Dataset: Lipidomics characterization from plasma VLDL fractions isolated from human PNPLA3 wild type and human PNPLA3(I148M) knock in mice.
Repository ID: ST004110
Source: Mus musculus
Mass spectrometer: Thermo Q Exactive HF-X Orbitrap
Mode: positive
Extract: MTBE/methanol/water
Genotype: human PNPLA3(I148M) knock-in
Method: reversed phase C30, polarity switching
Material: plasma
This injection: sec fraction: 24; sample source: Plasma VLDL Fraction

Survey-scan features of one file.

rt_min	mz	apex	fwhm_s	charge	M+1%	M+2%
21.88	452.3586	1.8e5	9	-	-	-
21.88	243.1566	1.8e5	5	-	-	-
21.88	440.3142	1.5e5	6	-	-	-
21.89	978.8493	6.0e5	9	-	-	-
21.89	935.8388	2.1e5	3	-	-	-
21.91	910.8240	3.5e5	3	-	-	-
21.91	505.5098	3.1e5	106	-	-	-
21.91	942.8486	3.0e5	22	-	-	-
21.91	717.6144	2.2e5	10	-	-	-
21.91	248.1870	2.2e5	62	-	-	-
21.91	1099.0937	1.6e5	9	-	-	-
21.92	512.3013	4.3e5	229	-	-	-
21.92	213.0983	3.5e5	269	-	-	-
21.92	980.8622	3.1e5	17	-	-	-
21.92	307.2491	2.6e5	36	-	-	-
21.92	745.7555	2.4e5	64	-	-	-
21.92	211.1442	2.0e5	6	-	-	-
21.92	475.3935	2.0e5	11	-	-	-
21.92	227.0705	1.7e5	6	-	-	-
21.92	240.1455	1.6e5	17	-	-	-
21.92	221.1761	1.6e5	7	-	-	-
21.92	228.1458	1.5e5	15	-	-	-
21.94	952.8347	6.6e5	6	1	64	-
21.94	700.6067	5.6e5	11	-	-	-
21.94	521.5054	5.1e5	44	1	39	-
21.94	363.3106	3.7e5	106	-	-	-
21.94	294.1549	3.3e5	11	-	-	-
21.94	808.7758	2.7e5	6	1	70	-
21.94	205.1952	2.6e5	4	-	-	-
21.94	294.9389	2.5e5	9	-	-	-
21.94	321.2643	2.3e5	16	-	-	-
21.94	285.2576	2.3e5	4	-	-	-
21.94	293.1970	2.1e5	12	-	-	-
21.94	371.3158	1.9e5	4	-	-	-
21.94	371.1021	1.9e5	8	-	-	-
21.94	213.1711	1.4e5	14	-	-	-
21.95	273.2576	6.0e5	6	-	-	-
21.95	229.1944	5.3e5	4	-	-	-
21.95	203.1390	4.7e5	8	-	-	-
21.95	201.1641	4.5e5	4	-	-	-
21.95	336.3259	4.5e5	78	-	-	-
21.95	213.1598	4.3e5	492	-	-	-
21.95	224.9148	4.1e5	9	-	-	-
21.95	719.6496	3.9e5	10	-	-	-
21.95	288.2535	3.1e5	42	-	-	-
21.95	261.2577	2.9e5	6	-	-	-
21.95	533.5411	2.8e5	42	-	-	-
21.95	717.7244	2.7e5	71	-	-	-
21.95	577.5697	2.5e5	7	-	-	-
21.95	360.1805	2.5e5	5	-	-	-
21.95	221.2265	2.2e5	5	-	-	-
21.95	647.6269	2.0e5	9	-	-	-
21.95	666.6072	1.9e5	11	-	-	-
21.95	271.1765	1.8e5	26	-	-	-
21.95	400.3208	1.8e5	5	-	-	-
21.97	711.5481	6.8e5	6	1	57	-
21.97	217.1952	4.8e5	5	-	-	-
21.97	261.2424	4.4e5	7	-	-	-
21.97	386.3781	3.8e5	7	-	-	-
21.97	278.2690	3.3e5	10	-	-	-
21.97	1041.9362	3.3e5	4	-	-	-
21.97	343.1540	3.1e5	4	-	-	-
21.97	723.5116	3.1e5	6	-	-	-
21.97	453.3254	3.0e5	40	-	-	-
21.97	205.0749	2.6e5	48	-	-	-
21.97	446.3425	2.4e5	5	-	-	-
21.97	432.2386	2.1e5	43	-	-	-
21.97	420.3466	2.0e5	6	-	-	-
21.97	255.2180	2.0e5	33	-	-	-
21.97	211.0966	1.9e5	5	-	-	-
21.97	364.3051	1.8e5	5	-	-	-
21.97	589.6037	1.7e5	14	-	-	-
21.98	369.3304	6.8e5	6	-	-	-
21.98	483.4089	5.0e5	353	-	-	-
21.98	645.6661	3.9e5	49	1	47	-
21.98	384.3474	3.1e5	25	-	-	-
21.98	329.2452	2.6e5	8	-	-	-
21.98	306.3004	2.5e5	4	-	-	-
21.98	561.5723	2.4e5	61	-	-	-
21.98	235.1303	2.2e5	18	-	-	-
21.98	261.1963	2.0e5	27	-	-	-
21.98	714.6586	2.0e5	9	-	-	-
21.98	361.0336	1.8e5	10	-	-	-
21.98	309.1533	1.7e5	8	-	-	-
21.99	415.2114	3.7e5	228	-	-	-
21.99	295.2493	2.4e5	28	-	-	-
21.99	283.1871	2.2e5	27	-	-	-
21.99	212.1395	2.1e5	6	-	-	-
21.99	222.1714	2.1e5	28	-	-	-
21.99	571.4618	1.9e5	26	-	-	-
22.01	397.3832	4.1e5	5	-	-	-
22.01	469.3935	2.2e5	105	-	-	-
22.01	255.1450	1.9e5	12	-	-	-
22.02	742.6510	5.0e5	6	1	72	-
22.02	311.1446	2.1e5	15	-	-	-
22.02	309.1307	2.1e5	48	-	-	-
22.02	261.0660	2.0e5	30	-	-	-
22.02	771.6735	1.9e5	23	-	-	-
22.02	407.3358	1.8e5	7	-	-	-
22.02	225.2075	1.4e5	4	-	-	-
22.04	328.2542	3.9e5	16	-	-	-
22.05	325.1617	1.9e5	14	-	-	-
22.05	226.2034	1.8e5	4	-	-	-
22.05	453.3982	1.6e5	17	-	-	-
22.05	226.2103	1.5e5	3	-	-	-
22.05	209.1650	1.4e5	7	-	-	-
22.05	249.1559	1.3e5	5	-	-	-
22.07	1027.9063	2.9e5	4	-	-	-
22.07	399.3086	2.9e5	17	-	-	-
22.07	765.7197	2.4e5	12	-	-	-
22.07	961.8199	2.4e5	4	-	-	-
22.07	406.2930	1.6e5	14	-	-	-
22.07	210.0852	1.5e5	11	-	-	-
22.08	814.7153	2.2e5	9	-	-	-
22.08	430.3644	2.1e5	18	-	-	-
22.08	605.5501	2.0e5	4	-	-	-
22.08	287.1467	1.9e5	13	-	-	-
22.08	1022.1034	1.8e5	12	-	-	-
22.08	313.1620	1.7e5	18	-	-	-
22.08	329.1572	1.6e5	13	-	-	-
22.08	243.1568	1.5e5	13	-	-	-
22.10	760.6671	4.8e5	15	-	-	-
22.10	213.1098	3.5e5	17	-	-	-
22.10	680.5788	2.5e5	13	-	-	-
22.10	989.8652	2.5e5	12	-	-	-
22.10	551.2414	2.4e5	14	-	-	-
22.10	340.3325	2.1e5	43	-	-	-
22.10	215.1755	1.8e5	12	-	-	-
22.10	577.5154	1.8e5	14	-	-	-
22.10	329.1936	1.8e5	11	-	-	-
22.10	705.5913	1.4e5	10	-	-	-
22.11	355.2818	6.6e5	15	-	-	-
22.11	726.6116	2.2e5	11	-	-	-
22.11	443.3347	2.1e5	16	-	-	-
22.11	221.1014	1.7e5	11	-	-	-
22.11	219.6996	1.7e5	4	-	-	-
22.11	335.9784	1.5e5	8	-	-	-
22.13	935.8035	3.8e5	11	-	-	-
22.13	1007.8659	3.2e5	15	-	-	-
22.13	988.8707	2.1e5	5	-	-	-
22.13	415.3032	2.1e5	14	-	-	-
22.13	263.0816	1.5e5	12	-	-	-
22.13	294.9391	1.5e5	7	-	-	-
22.13	837.5921	1.5e5	7	-	-	-
22.13	440.3143	1.4e5	6	-	-	-
22.14	1001.8884	3.4e5	16	1	67	-
22.14	981.8650	2.4e5	26	-	-	-
22.14	272.1549	2.4e5	14	-	-	-
22.14	390.2980	2.3e5	18	-	-	-
22.14	267.1569	1.8e5	33	-	-	-
22.14	483.2724	1.6e5	8	-	-	-
22.15	679.5762	5.0e5	15	-	-	-
22.15	443.1831	3.7e5	15	-	-	-
22.15	299.1098	3.6e5	15	-	-	-
22.15	986.8890	3.3e5	19	-	-	-
22.15	982.8768	3.2e5	6	-	-	-
22.15	227.1004	3.0e5	15	-	-	-
22.15	207.0854	2.8e5	14	-	-	-
22.15	785.6896	2.6e5	16	-	-	-
22.15	283.2246	2.4e5	16	-	-	-
22.15	761.6713	2.0e5	8	-	-	-
22.15	915.7795	1.7e5	5	-	-	-
22.15	518.2603	1.6e5	5	-	-	-
22.17	215.1256	6.8e5	15	-	-	-
22.17	310.2353	5.9e5	16	-	-	-
22.17	857.7582	5.1e5	6	1	72	44
22.17	413.2664	4.4e5	15	-	-	-
22.17	923.8405	3.9e5	5	1	61	-
22.17	759.6736	3.4e5	65	-	-	-
22.17	739.5742	3.2e5	34	-	-	-
22.17	685.4366	3.0e5	13	1	51	-
22.17	770.6921	2.9e5	15	-	-	-
22.17	341.2665	2.6e5	14	-	-	-
22.17	266.1728	2.4e5	14	-	-	-
22.17	725.6881	2.3e5	17	-	-	-
22.17	766.7188	2.1e5	14	-	-	-
22.17	308.2433	2.1e5	14	-	-	-
22.17	937.0056	2.0e5	8	-	-	-
22.17	769.6923	2.0e5	8	-	-	-
22.17	437.1938	1.8e5	13	-	-	-
22.17	268.1401	1.8e5	15	-	-	-
22.17	751.6338	1.8e5	7	-	-	-
22.17	739.7046	1.8e5	11	-	-	-
22.17	244.1407	1.7e5	14	-	-	-
22.17	265.1270	1.6e5	13	-	-	-
22.17	457.2775	1.6e5	8	-	-	-
22.17	990.8690	1.5e5	7	-	-	-
22.17	240.1456	1.3e5	6	-	-	-
22.17	547.2895	1.3e5	6	-	-	-
22.18	215.0792	4.2e5	15	-	-	-
22.18	1050.1343	1.8e5	10	-	-	-
22.18	331.2094	1.7e5	10	-	-	-
22.18	729.7604	1.7e5	5	-	-	-
22.18	301.1263	1.6e5	11	-	-	-
22.18	341.1571	1.6e5	11	-	-	-
22.20	376.3188	4.9e5	16	-	-	-
22.20	962.8560	4.1e5	5	1	59	-
22.20	337.1047	3.1e5	17	-	-	-
22.20	373.1834	1.9e5	35	-	-	-
22.20	337.2344	1.8e5	12	-	-	-
22.20	444.3239	1.8e5	14	-	-	-
22.20	309.2037	1.4e5	5	-	-	-
22.22	371.2771	5.8e5	17	-	-	-
22.22	365.1361	2.3e5	14	-	-	-
22.22	365.1922	1.9e5	12	-	-	-
22.22	757.6934	1.8e5	6	-	-	-
22.22	279.1443	1.7e5	19	-	-	-
22.22	281.1600	1.6e5	9	-	-	-
22.23	965.0378	2.4e5	15	1	68	-
22.23	913.8424	2.4e5	9	-	-	-
22.23	1049.1312	2.2e5	14	-	-	-
22.23	213.0869	2.1e5	52	-	-	-
22.23	452.3586	1.8e5	4	-	-	-
22.23	475.3939	1.5e5	12	-	-	-
22.23	496.3851	1.4e5	6	-	-	-
22.23	801.8181	1.3e5	6	-	-	-
22.23	615.6197	1.3e5	6	-	-	-
22.24	226.0993	2.4e5	17	-	-	-
22.28	717.6142	2.4e5	13	-	-	-
22.28	313.9963	2.4e5	78	-	-	-
22.28	277.2021	2.0e5	5	-	-	-
22.28	1100.0949	1.8e5	8	-	-	-
22.28	327.1779	1.8e5	19	-	-	-
22.28	209.1650	1.7e5	22	-	-	-
22.28	211.0967	1.7e5	8	-	-	-
22.28	243.1704	1.4e5	12	-	-	-
22.29	886.8239	5.8e5	5	1	50	-
22.29	231.1594	5.7e5	11	-	-	-
22.29	306.2720	4.7e5	24	-	-	-
22.29	684.6125	4.6e5	13	-	-	-
22.29	209.1536	4.3e5	11	-	-	-
22.29	338.2176	4.0e5	9	-	-	-
22.29	219.0864	3.9e5	9	-	-	-
22.29	673.6976	3.3e5	83	-	-	-
22.29	509.4749	3.0e5	10	-	-	-
22.29	310.3104	3.0e5	5	-	-	-
22.29	279.1581	2.7e5	13	-	-	-
22.29	360.1807	2.7e5	5	-	-	-
22.29	361.0336	2.4e5	5	-	-	-
22.29	321.2646	2.2e5	7	-	-	-
22.29	323.1455	2.1e5	24	-	-	-
22.29	294.9388	1.8e5	3	-	-	-
22.29	371.1021	1.8e5	9	-	-	-
22.29	494.4773	1.7e5	16	-	-	-
22.29	225.2075	1.7e5	7	-	-	-
22.29	701.5830	1.6e5	6	-	-	-
22.30	658.5974	6.7e5	20	-	-	-
22.30	247.2420	6.2e5	6	-	-	-
22.30	386.3782	5.6e5	7	-	-	-
22.30	219.2110	5.3e5	6	-	-	-
22.30	273.2577	5.2e5	5	-	-	-
22.30	261.2425	5.0e5	7	-	-	-
22.30	649.5940	4.9e5	4	-	-	-
22.30	278.2690	4.7e5	9	-	-	-
22.30	968.8832	4.3e5	31	-	-	-
22.30	723.5118	3.6e5	7	-	-	-
22.30	351.3300	3.5e5	26	-	-	-
22.30	205.1952	3.3e5	4	-	-	-
22.30	261.2577	3.3e5	5	-	-	-
22.30	371.3157	2.9e5	6	-	-	-
22.30	245.2265	2.7e5	4	-	-	-
22.30	481.4440	2.5e5	5	-	-	-
22.30	313.2883	2.4e5	4	-	-	-
22.30	466.4054	2.4e5	6	-	-	-
22.30	477.4785	2.4e5	52	-	-	-
22.30	306.3002	2.3e5	5	-	-	-
22.30	773.7870	2.3e5	38	-	-	-
22.30	542.4271	2.0e5	42	-	-	-
22.30	565.5373	2.0e5	7	-	-	-
22.30	703.6900	2.0e5	12	-	-	-
22.30	994.0715	1.8e5	18	-	-	-
22.30	407.3353	1.7e5	13	-	-	-
22.30	354.2856	1.6e5	4	-	-	-
22.30	265.0035	1.4e5	8	-	-	-
22.30	296.1709	1.4e5	6	-	-	-
22.32	203.1797	5.7e5	5	-	-	-
22.32	233.2265	4.6e5	7	-	-	-
22.32	201.1640	4.5e5	5	-	-	-
22.32	319.2845	3.6e5	13	-	-	-
22.32	527.4354	3.2e5	241	-	-	-
22.32	420.3321	2.9e5	11	-	-	-
22.32	591.5660	2.6e5	32	-	-	-
22.32	537.5057	2.2e5	20	-	-	-
22.32	256.2272	2.1e5	10	-	-	-
22.32	674.6200	1.9e5	11	-	-	-
22.32	329.2447	1.9e5	4	-	-	-
22.32	291.2537	1.7e5	13	-	-	-
22.33	277.1284	4.6e5	25	-	-	-
22.33	419.3155	3.7e5	8	-	-	-
22.33	217.1201	1.7e5	11	-	-	-
22.33	272.1857	1.5e5	6	-	-	-
22.35	354.3368	4.0e5	15	-	-	-
22.35	563.5357	3.7e5	11	-	-	-
22.35	686.6562	3.2e5	96	-	-	-
22.35	522.5091	2.7e5	20	-	-	-
22.35	235.1304	2.3e5	57	-	-	-
22.35	716.6312	2.3e5	10	-	-	-
22.35	1071.9400	2.2e5	44	-	-	-
22.35	261.1964	2.2e5	6	-	-	-
22.35	283.1872	2.2e5	16	-	-	-
22.35	687.5483	2.1e5	5	-	-	-
22.35	210.0986	1.9e5	91	-	-	-
22.35	295.2494	1.8e5	21	-	-	-
22.35	567.4928	1.7e5	10	-	-	-
22.35	400.3214	1.6e5	6	-	-	-
22.35	617.6354	1.6e5	20	-	-	-
22.35	311.2078	1.5e5	10	-	-	-
22.36	944.8654	4.7e5	12	-	-	-
22.36	940.8685	3.6e5	6	1	75	-
22.36	938.8561	2.9e5	5	1	88	-
22.36	537.5253	2.8e5	6	-	-	-
22.36	697.5902	2.4e5	4	-	-	-
22.36	771.6733	2.1e5	12	-	-	-
22.36	214.1803	2.0e5	70	-	-	-
22.38	893.7935	2.6e5	5	-	-	-
22.38	791.6904	1.9e5	43	-	-	-
22.38	381.3405	1.8e5	26	-	-	-
22.38	446.3426	1.5e5	8	-	-	-
22.38	453.3983	1.4e5	6	-	-	-
22.39	875.7554	2.4e5	44	-	-	-
22.39	982.8811	2.2e5	7	-	-	-
22.39	249.1556	1.8e5	10	-	-	-
22.41	311.1447	1.7e5	7	-	-	-
22.41	227.1866	1.6e5	4	-	-	-
22.41	981.8657	1.5e5	3	-	-	-
22.42	990.8864	4.5e5	5	1	58	-
22.42	565.5569	2.8e5	4	-	-	-
22.42	1003.9020	2.5e5	7	-	-	-
22.42	937.8198	2.3e5	6	-	-	-
22.42	365.1925	1.8e5	16	-	-	-
22.44	867.7792	3.7e5	6	-	-	-
22.44	725.6884	2.4e5	77	-	-	-
22.44	288.1302	1.9e5	8	-	-	-
22.44	432.2809	1.6e5	16	-	-	-
22.44	1077.1618	1.3e5	9	-	-	-
22.45	413.2664	4.0e5	19	-	-	-
22.45	227.1004	3.6e5	20	-	-	-
22.45	341.2664	3.5e5	18	-	-	-
22.45	272.1549	2.9e5	21	-	-	-
22.45	989.8631	1.9e5	18	-	-	-
22.45	444.3241	1.9e5	17	-	-	-
22.45	343.2460	1.6e5	9	-	-	-
22.45	378.3215	1.6e5	15	-	-	-
22.45	757.7922	1.4e5	7	-	-	-
22.47	761.6703	2.4e5	16	-	-	-
22.47	483.2724	2.0e5	15	-	-	-
22.47	425.2875	2.0e5	14	-	-	-
22.47	281.1596	1.9e5	21	-	-	-
22.47	320.2561	1.8e5	14	-	-	-
22.47	325.1986	1.6e5	14	-	-	-
22.47	357.1521	1.6e5	19	-	-	-
22.47	311.2562	1.5e5	7	-	-	-
22.47	908.9744	1.5e5	10	-	-	-
22.47	278.1603	1.4e5	17	-	-	-
22.47	309.2037	1.3e5	6	-	-	-
22.48	337.1047	3.2e5	20	-	-	-
22.48	769.6939	2.0e5	11	-	-	-
22.48	593.5692	1.5e5	7	-	-	-
22.48	686.4401	1.4e5	8	-	-	-
22.49	254.0942	5.7e5	218	-	-	-
22.49	215.0793	4.2e5	20	-	-	-
22.49	956.8651	2.8e5	7	1	61	-
22.49	977.8873	2.3e5	7	1	65	-
22.49	279.1443	1.9e5	21	-	-	-
22.49	739.6002	1.7e5	12	-	-	-
22.49	343.2244	1.5e5	17	-	-	-
22.51	409.3124	3.4e5	20	-	-	-
22.51	299.1099	3.0e5	19	-	-	-
22.51	911.8069	2.9e5	5	-	-	-
22.51	270.1426	2.2e5	17	-	-	-
22.51	390.2981	2.1e5	20	-	-	-
22.51	1072.0624	1.6e5	8	-	-	-
22.51	240.1532	1.4e5	7	-	-	-
22.53	215.1256	6.8e5	20	-	-	-
22.53	266.1729	3.1e5	20	-	-	-
22.53	785.6897	3.1e5	21	-	-	-
22.53	994.0728	2.6e5	19	-	-	-
22.53	752.5219	2.6e5	21	-	-	-
22.53	765.7207	2.3e5	16	-	-	-
22.53	859.7625	2.1e5	21	-	-	-
22.53	231.1202	2.0e5	16	-	-	-
22.53	430.3644	2.0e5	73	-	-	-
22.53	244.1406	1.9e5	17	-	-	-
22.53	329.1937	1.8e5	21	-	-	-
22.53	705.5914	1.8e5	13	-	-	-
22.53	215.1756	1.8e5	19	-	-	-
22.53	547.2890	1.6e5	13	-	-	-
22.53	218.1082	1.5e5	13	-	-	-
22.53	248.1122	1.4e5	14	-	-	-
22.54	310.2353	6.4e5	21	-	-	-
22.54	374.3031	4.4e5	20	-	-	-
22.54	406.3293	3.7e5	21	1	37	-
22.54	729.6572	3.7e5	201	-	-	-
22.54	850.8233	2.6e5	5	1	65	-
22.54	770.6909	2.6e5	17	-	-	-
22.54	814.7159	2.2e5	19	-	-	-
22.54	937.0060	2.2e5	21	-	-	-
22.54	291.2539	2.1e5	20	-	-	-
22.54	325.1616	1.7e5	20	-	-	-
22.54	549.4826	1.7e5	9	-	-	-
